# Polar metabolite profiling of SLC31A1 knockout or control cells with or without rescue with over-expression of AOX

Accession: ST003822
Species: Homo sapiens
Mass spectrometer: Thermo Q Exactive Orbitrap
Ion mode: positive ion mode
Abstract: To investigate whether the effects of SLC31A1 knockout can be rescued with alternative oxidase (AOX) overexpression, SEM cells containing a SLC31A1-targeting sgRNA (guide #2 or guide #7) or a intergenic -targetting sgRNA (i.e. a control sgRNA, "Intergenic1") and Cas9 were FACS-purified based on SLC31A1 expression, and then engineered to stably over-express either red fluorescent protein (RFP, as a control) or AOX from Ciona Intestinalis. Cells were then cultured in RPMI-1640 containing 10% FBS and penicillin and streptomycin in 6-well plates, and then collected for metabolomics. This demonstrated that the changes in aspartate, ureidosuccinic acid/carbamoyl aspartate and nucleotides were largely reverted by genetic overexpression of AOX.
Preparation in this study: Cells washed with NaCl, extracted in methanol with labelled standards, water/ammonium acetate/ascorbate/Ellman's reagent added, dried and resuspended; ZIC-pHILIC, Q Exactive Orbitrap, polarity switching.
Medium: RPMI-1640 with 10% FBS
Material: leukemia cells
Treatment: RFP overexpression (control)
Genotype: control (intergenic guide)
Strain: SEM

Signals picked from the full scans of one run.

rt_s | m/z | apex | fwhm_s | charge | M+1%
105 | 466.328 | 9.8e4 | 16 | - | -
107 | 520.509 | 1.0e5 | 18 | - | -
107 | 605.549 | 9.3e4 | 31 | - | -
107 | 510.355 | 9.0e4 | 7 | - | -
107 | 191.164 | 8.5e4 | 25 | - | -
107 | 866.654 | 8.3e4 | 37 | - | -
107 | 763.525 | 7.4e4 | 27 | - | -
107 | 480.344 | 7.1e4 | 6 | - | -
108 | 393.158 | 1.9e5 | 22 | - | -
108 | 564.356 | 1.3e5 | 15 | - | -
108 | 843.656 | 8.7e4 | 51 | - | -
108 | 297.134 | 7.0e4 | 13 | - | -
108 | 272.222 | 6.6e4 | 36 | - | -
110 | 608.389 | 1.4e5 | 18 | - | -
110 | 510.391 | 1.4e5 | 13 | - | -
110 | 91.054 | 8.9e4 | 45 | - | -
110 | 328.109 | 5.9e4 | 12 | - | -
110 | 223.169 | 5.7e4 | 10 | - | -
111 | 482.360 | 1.0e5 | 13 | - | -
111 | 810.675 | 9.2e4 | 37 | - | -
111 | 476.004 | 8.4e4 | 31 | - | -
111 | 211.133 | 5.6e4 | 19 | - | -
111 | 139.112 | 4.8e4 | 15 | - | -
113 | 87.623 | 3.4e5 | 7 | - | -
113 | 520.332 | 2.0e5 | 12 | - | -
113 | 476.305 | 1.9e5 | 21 | - | -
113 | 240.143 | 9.0e4 | 86 | - | -
113 | 217.107 | 8.9e4 | 65 | - | -
114 | 162.038 | 8.3e4 | 45 | - | -
114 | 501.115 | 7.4e4 | 18 | - | -
114 | 128.143 | 6.0e4 | 84 | - | -
116 | 432.279 | 2.2e5 | 19 | - | -
116 | 193.159 | 1.8e5 | 60 | - | -
116 | 163.133 | 1.6e5 | 54 | - | -
116 | 337.102 | 1.3e5 | 30 | - | -
116 | 270.103 | 8.6e4 | 77 | - | -
116 | 207.124 | 7.2e4 | 100 | - | -
116 | 291.253 | 6.0e4 | 12 | - | -
116 | 139.075 | 6.0e4 | 13 | - | -
117 | 378.986 | 1.7e5 | 10 | - | -
